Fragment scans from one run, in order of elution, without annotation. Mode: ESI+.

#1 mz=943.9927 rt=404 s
strong (>30%): 177.1138 222.9912 315.0748 345.2358 351.8346 498.2977 596.4089 617.4381 618.8467 665.4628 759.1097 802.8896 810.7046 866.6917

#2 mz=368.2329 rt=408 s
strong (>30%): 368.2316
medium (5-30%): 84.9554 99.0807 125.0341 172.0183 249.0919 287.1201 289.1340 290.8951 329.2063 337.6685 347.1592 347.1851 348.1727

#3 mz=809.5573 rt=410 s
strong (>30%): 809.5601
medium (5-30%): 806.6085
weak (<5%): 137.0630 177.1112 233.1805 451.0842 587.4178 617.1567 627.3622 738.9414 804.8174 805.6061 805.7313 807.8997

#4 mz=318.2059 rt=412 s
strong (>30%): 203.1098 318.2051
medium (5-30%): 171.0342 174.0953 189.0473 191.0647 209.0697 223.1337 229.1093 249.1265 271.1315 284.7872 296.0307 307.1418

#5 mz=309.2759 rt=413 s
strong (>30%): 135.0456 309.2746
medium (5-30%): 97.1030 123.0459 172.0158 245.9862 267.1703 269.2801 270.3211 286.2517 289.1719 291.2242 307.2166 307.2584

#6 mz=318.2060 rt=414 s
strong (>30%): 203.1104 318.2072
medium (5-30%): 137.1443 173.0576 185.0531 209.0641 211.0897 223.0801 232.1342 245.1075 249.1012 271.1589 289.1327 307.1257

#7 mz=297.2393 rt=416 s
strong (>30%): 194.9251 211.8645 226.2176 250.9842 253.1652 256.2555 257.1888 261.2183 261.2600 272.1091 274.2514 275.2631
medium (5-30%): 208.9635

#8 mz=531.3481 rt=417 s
strong (>30%): 531.3492
medium (5-30%): 179.0663 216.9410 273.0938 307.8962 323.2250 368.0856 386.2650 426.9439 426.9767 427.3063 450.4465 486.3571 528.0164

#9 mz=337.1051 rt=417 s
strong (>30%): 89.0578 133.0867 151.1001 156.1157 169.1958 200.0430 235.9602 278.0804 320.2832 337.1082
medium (5-30%): 103.0769 227.8741 318.3116 319.2736

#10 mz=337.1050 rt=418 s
strong (>30%): 337.1051
medium (5-30%): 102.0983 111.1134 151.0970 159.9644 169.2035 207.2057 226.1040 261.1091 273.7710 306.0885 314.9194 316.9618 335.2836

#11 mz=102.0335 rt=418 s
strong (>30%): 79.0144 88.0241 97.0295 98.1223

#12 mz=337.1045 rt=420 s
strong (>30%): 203.1142 337.1045
medium (5-30%): 135.1127 165.1605 168.1426 203.0575 208.9494 293.2430 295.1935 297.0271 314.2146 317.1392 325.2372 335.2258

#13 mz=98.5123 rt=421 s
strong (>30%): 90.5264 96.0111 97.0091 98.5108

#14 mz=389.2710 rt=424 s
strong (>30%): 81.0293 99.0774 115.0760 117.0929 157.1230 177.1184 190.9955 216.2096 223.0890 233.1790 291.2163 300.8246 353.2204 371.2427

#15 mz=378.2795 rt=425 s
strong (>30%): 117.0918 175.1342 311.2715
medium (5-30%): 99.0803 115.0745 116.0817 153.0213 233.1677 252.1792 286.0430 291.8790 293.8352 334.9851 348.7684

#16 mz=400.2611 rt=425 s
strong (>30%): 400.2626
medium (5-30%): 87.9610 116.0882 209.9878 252.1508 261.0801 261.1668 285.1796 295.2135 314.2071 315.2016 360.8594 397.7589 398.2552

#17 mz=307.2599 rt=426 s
strong (>30%): 265.9013 307.2646
medium (5-30%): 97.0971 121.0102 128.9500 161.0601 181.9483 222.2141 223.8589 238.0779 269.2964 301.9292 305.0010 305.2024

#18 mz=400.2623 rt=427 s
strong (>30%): 198.8584 199.9982 210.9311 254.2769 283.1657 289.1280 324.9503 347.0815 347.1704 347.7374 378.7614 383.2238 397.7626 398.2489

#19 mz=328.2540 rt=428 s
strong (>30%): 115.1093 117.0918 137.1119 175.1329 233.1768 309.2248
medium (5-30%): 115.0795 201.0849 234.1773 251.2049 286.3123 313.2074 321.1984 326.3673

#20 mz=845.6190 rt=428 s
strong (>30%): 131.1070 149.1169 189.1493 234.0617 249.1862 333.1867 349.9094 423.0753 556.9391 678.6198 704.8502 735.3952 799.6259 807.9875

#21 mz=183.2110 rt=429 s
strong (>30%): 85.1019 90.9447 114.9578 119.0845 141.9524 144.0003 159.1105 159.9768 161.9719 161.9931
medium (5-30%): 142.0602

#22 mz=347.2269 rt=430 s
strong (>30%): 347.2273
medium (5-30%): 115.0069 173.0523 173.0758 174.0868 185.0504 193.1168 203.1134 209.0710 227.1454 231.0873 232.1341 247.9792 307.1406

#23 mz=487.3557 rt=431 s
strong (>30%): 89.0588 118.9674 157.0460 251.0660 257.1864 305.1604 308.3008 308.9958 379.1673 390.8771 394.9833 418.8859 447.8216 447.9225

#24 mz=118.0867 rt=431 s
strong (>30%): 118.0853
medium (5-30%): 94.0111

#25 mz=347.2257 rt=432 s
strong (>30%): 347.2285
medium (5-30%): 132.8552 151.0262 173.1523 174.0910 198.9676 199.1387 203.1196 231.1388 241.1677 249.1091 289.1331 291.1595 326.8881

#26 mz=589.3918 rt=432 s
strong (>30%): 589.3922
medium (5-30%): 102.0662 133.0854 190.1284 202.0981 225.9068 293.1712 311.2191 410.2887 444.2992 529.8087 543.3917 544.3899 559.3671

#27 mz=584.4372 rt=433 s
strong (>30%): 85.1002 117.0906 132.0703 173.1482 188.1025 210.1146 249.2048 309.1672 355.2545 388.9616 403.1523 428.8725 567.4215 584.4401

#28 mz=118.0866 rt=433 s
strong (>30%): 118.0858
medium (5-30%): 108.0191

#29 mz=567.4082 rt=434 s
strong (>30%): 89.0569 102.0621 116.1203 117.0885 124.0844 146.0881 159.1357 180.1746 208.9060 212.8871 254.1499 365.2876 524.2180 553.4205

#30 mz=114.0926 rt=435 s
strong (>30%): 82.5358 114.0920

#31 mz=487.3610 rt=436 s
strong (>30%): 485.1114 487.3590
medium (5-30%): 101.0605 118.0931 203.9960 226.9568 323.3967 333.8801 367.2661 392.7072 403.2323 468.2427 484.1851 485.3462

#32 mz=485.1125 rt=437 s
strong (>30%): 485.1134
weak (<5%): 108.0832 152.0467 169.0510 184.0620 223.0599 225.0417 228.0423 283.1891 299.0663 352.2261 373.1144 377.4662 482.3016

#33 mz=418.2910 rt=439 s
strong (>30%): 81.0299 99.0803 117.0908 157.1218 175.1326 177.1182 206.1368 215.1683 233.1739 295.1876
medium (5-30%): 235.1627 273.2006 353.2430 411.2743

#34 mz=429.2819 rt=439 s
strong (>30%): 429.2812
medium (5-30%): 81.0302 115.0750 206.1385 426.7676
weak (<5%): 81.0704 100.0796 174.0947 178.1258 295.1965 331.2588 364.1790 418.2775 426.2951

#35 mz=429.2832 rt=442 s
strong (>30%): 429.2815
medium (5-30%): 81.0300 99.0786 100.0876 101.0965 150.8553 157.1309 177.1126 232.1252 234.1833 239.0669 253.1401 377.1265 426.7675

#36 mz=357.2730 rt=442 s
strong (>30%): 115.1122 117.0915 175.1351 233.1789 338.3428
medium (5-30%): 87.0461 97.1030 116.1118 173.1564 280.8822 307.8510 314.2954 321.3159 334.3198

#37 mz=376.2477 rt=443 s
strong (>30%): 376.2464
medium (5-30%): 173.1583 174.0913 203.1107 228.1503 231.0912 232.0948 232.1313 243.1755 261.1579 289.1277 307.1383 347.1711 348.1812

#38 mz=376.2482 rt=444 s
strong (>30%): 376.2473
medium (5-30%): 81.0329 173.1518 203.1094 231.0877 232.1335 249.1012 289.1335 307.1448
weak (<5%): 115.1132 174.0935 192.1099 195.1001 229.0701

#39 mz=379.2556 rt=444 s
strong (>30%): 379.2554
medium (5-30%): 113.0180 115.1157 117.0907 175.0562 189.0854 191.9667 195.0584 203.1140 232.1434 291.6788 376.7424 377.2480 377.7482

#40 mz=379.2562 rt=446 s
strong (>30%): 379.2558
medium (5-30%): 185.1398 195.1168 199.1248 214.1597 262.1646 272.1290 295.8666 303.0668 308.1476 372.2089 376.7446 377.2505 377.3042

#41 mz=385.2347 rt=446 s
strong (>30%): 115.1115 126.9823 163.0061 187.0065 202.0897 205.0082 207.0341 209.0269 233.0561 260.0727 260.1304 271.0904 289.0955 376.2392

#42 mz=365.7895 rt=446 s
strong (>30%): 115.1116 117.0900 118.0953 173.1549
medium (5-30%): 101.1007 135.1034 137.1142 157.1259 174.9984 175.1282 208.8861 209.0068 289.2406 321.0310

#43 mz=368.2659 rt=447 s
strong (>30%): 81.0314 101.0954 115.1120 117.0920 173.1592 185.1379 233.1776 251.1861 274.1530 330.3661 335.9759
medium (5-30%): 175.0905 248.0797 272.1947

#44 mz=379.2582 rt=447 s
strong (>30%): 311.2088 377.2470 379.2566
medium (5-30%): 81.0294 125.0319 158.9679 179.0638 204.1183 247.1069 327.1832 341.2399 369.2846 376.2509 376.7461

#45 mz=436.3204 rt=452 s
strong (>30%): 99.0808 115.0756 117.0906 157.1216 175.1334 233.1748 349.2661
medium (5-30%): 80.0551 101.0944 111.8564 137.1024 182.0260 239.1559 375.7493

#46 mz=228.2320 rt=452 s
strong (>30%): 105.0358 151.0367 228.2285
medium (5-30%): 85.0989 106.0345 158.9702 160.1002 162.9730 163.9693 182.9740 191.1714 203.0459 211.1735 218.1021

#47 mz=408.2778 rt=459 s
strong (>30%): 408.2772
medium (5-30%): 81.0302 115.1106 173.0463 195.1308 214.1556 249.0984 309.2060 339.0291 403.1647 405.1710 405.2733 405.7729 406.2721

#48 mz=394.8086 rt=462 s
strong (>30%): 115.1119 117.0902 173.1552 175.1342 233.1734
medium (5-30%): 81.0308 99.0803 101.0951 174.1576 185.1351 214.1533 291.2185 349.2639 371.2379

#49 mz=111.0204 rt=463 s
strong (>30%): 96.0109 98.0105 99.0085 109.0215

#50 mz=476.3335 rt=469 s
strong (>30%): 81.0313 99.0809 115.0757 117.0904 157.1225 175.1329 177.1185 206.1388 215.1632
medium (5-30%): 100.0842 101.0968 158.1260 233.1726 273.2020

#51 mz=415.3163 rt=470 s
strong (>30%): 117.0914
medium (5-30%): 99.0821 101.0945 115.0758 115.1117 118.0942 137.1083 145.1335 173.1529 175.1341 193.7723 233.1756 234.1753 291.2192

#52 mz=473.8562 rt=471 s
strong (>30%): 99.0793 101.0958 108.0874 117.0912 157.1216 175.1335 177.1213 206.1376 437.2950
medium (5-30%): 81.0305 115.0757 235.1625 291.2173 437.7962

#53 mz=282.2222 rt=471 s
strong (>30%): 214.9895 242.2502 282.2222
medium (5-30%): 82.9464 117.0692 168.0445 205.1932 211.1389
weak (<5%): 197.8392

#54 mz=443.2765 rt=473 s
strong (>30%): 247.0491 249.0625 365.1562 443.2778
medium (5-30%): 161.0046 174.0749 189.0050 191.0181 211.0223 231.1964 251.0602 262.0656 289.0976 362.1473

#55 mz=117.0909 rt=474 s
strong (>30%): 117.0649

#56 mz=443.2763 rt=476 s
strong (>30%): 115.1119 189.0074 247.0478 249.0651 441.7761 443.2768
medium (5-30%): 173.1544 174.0713 193.0202 209.0321 232.1161 305.0914 367.1490 423.1808

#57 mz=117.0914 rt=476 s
strong (>30%): 117.0155

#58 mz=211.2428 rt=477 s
strong (>30%): 85.0977 113.1279 127.1481 152.0051 155.1882 203.9734
medium (5-30%): 99.1160

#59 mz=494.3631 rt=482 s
strong (>30%): 99.0808 115.0742 117.0932 157.1240 175.1345 233.1763
medium (5-30%): 101.0979 118.0984 176.1371 177.1437 184.8856 287.1943 291.2195 407.2891

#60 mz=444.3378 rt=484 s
strong (>30%): 115.1119 117.0915 175.1332
medium (5-30%): 99.0803 115.0750 118.0935 173.1541 233.1736 234.1752 291.2157
weak (<5%): 108.0863 116.0800 166.1313 195.1490

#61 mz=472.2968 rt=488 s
strong (>30%): 472.2982
medium (5-30%): 115.1128 173.1529 174.0713 189.0047 190.0271 191.0224 209.0338 252.0628 305.0870 307.0996 311.1052 319.1744 365.1487

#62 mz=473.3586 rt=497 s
strong (>30%): 115.1123 117.0913 175.1329
medium (5-30%): 101.0960 115.0738 116.1140 118.0947 173.1537 176.1381 233.1745 291.2158
weak (<5%): 99.0800 231.1947 425.3142

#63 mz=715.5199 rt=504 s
strong (>30%): 89.0590 115.0817 117.0902 176.1365 217.1933 227.1968 349.2612 408.2704 411.0024 483.7353 495.3403 654.4478 700.6664 704.0330

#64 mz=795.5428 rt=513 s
strong (>30%): 133.0867 227.1994 793.5615 795.5456
medium (5-30%): 228.2074 239.9991 255.2350 309.2896 481.3545 507.2526 636.2112 705.3564 792.5915

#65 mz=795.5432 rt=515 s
strong (>30%): 227.2040 227.2355 349.2477 363.3337 524.8512 602.4246 791.4450 793.5562 795.5501
medium (5-30%): 171.1304 177.1059 458.3968 707.4545 771.4338

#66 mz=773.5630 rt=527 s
strong (>30%): 117.0955 118.0955 134.0888 173.1521 175.1324 190.1178 233.1756 242.0396 291.2212 334.9095 407.3152 523.3820 771.5897 771.6891

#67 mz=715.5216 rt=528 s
strong (>30%): 89.0630 101.0946 117.0904 117.1081 134.0933 175.1359 233.1747 291.2232 336.8938 465.3486 482.7958 611.0684 713.9870 715.5138

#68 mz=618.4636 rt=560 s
strong (>30%): 115.1122 117.0918 173.1542 175.1338
medium (5-30%): 99.0805 101.0965 115.0748 116.1145 118.0939 174.1559 231.1954 233.1748 291.2168 349.2606

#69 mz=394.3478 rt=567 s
strong (>30%): 394.3479
medium (5-30%): 90.9753 201.0230 281.2156 319.8212 319.8461 322.2547 323.2648 324.2592 334.8255 353.8214

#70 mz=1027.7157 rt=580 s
strong (>30%): 1025.7411
medium (5-30%): 283.1565 395.0955 428.1992 467.3155 669.9529 914.4835 1019.7224 1022.2061 1023.7231 1025.1320 1025.8640

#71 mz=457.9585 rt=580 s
strong (>30%): 155.0748 163.0396 175.0672 189.0085 191.0212 192.0086 203.0920 207.0164 247.0419 249.0662 253.1377 290.1551 414.2418 457.9631

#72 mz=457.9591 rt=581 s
strong (>30%): 115.1102 173.1525 185.1353 186.9947 189.0051 191.0171 193.0149 214.1569 263.1338 291.0988 349.2071 397.2094 447.3050 457.9648

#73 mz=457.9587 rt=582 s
strong (>30%): 173.1508 175.1324 191.0198 231.1248 249.0505 261.1338 307.1110 457.9563
medium (5-30%): 155.0545 160.9869 193.0141 214.1471 305.0842 320.1730

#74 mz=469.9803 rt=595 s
strong (>30%): 115.1101 173.1754 174.0725 193.1154 193.7765 212.7945 233.1258 243.1849 261.1317 290.1632 320.1802 400.8101 430.2902 467.5607

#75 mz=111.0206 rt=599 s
strong (>30%): 87.0038 88.0029 97.0100 99.0122 100.0124 109.0191
medium (5-30%): 78.9987 88.0231 89.0012 96.0088 98.0074 101.0115 106.0149 111.0202

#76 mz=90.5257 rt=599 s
strong (>30%): 79.0185 88.0234
medium (5-30%): 78.8890 78.9967 87.0024 88.0042 89.0024
weak (<5%): 88.8769

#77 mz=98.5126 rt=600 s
strong (>30%): 87.0040 96.0091
medium (5-30%): 77.9983 88.0036 88.0222 90.0095 97.0088
weak (<5%): 77.0720 78.9979 79.0176 81.9373 82.9975 86.0073 90.9458

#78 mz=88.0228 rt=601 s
strong (>30%): 77.0040 78.9985 86.0077

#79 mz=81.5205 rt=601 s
strong (>30%): 79.0172

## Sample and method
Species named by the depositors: Homo sapiens
Instrument: maXis
Sample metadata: method: UPLC-Q-TOF maXis positive mode; material: personal beauty product
Title: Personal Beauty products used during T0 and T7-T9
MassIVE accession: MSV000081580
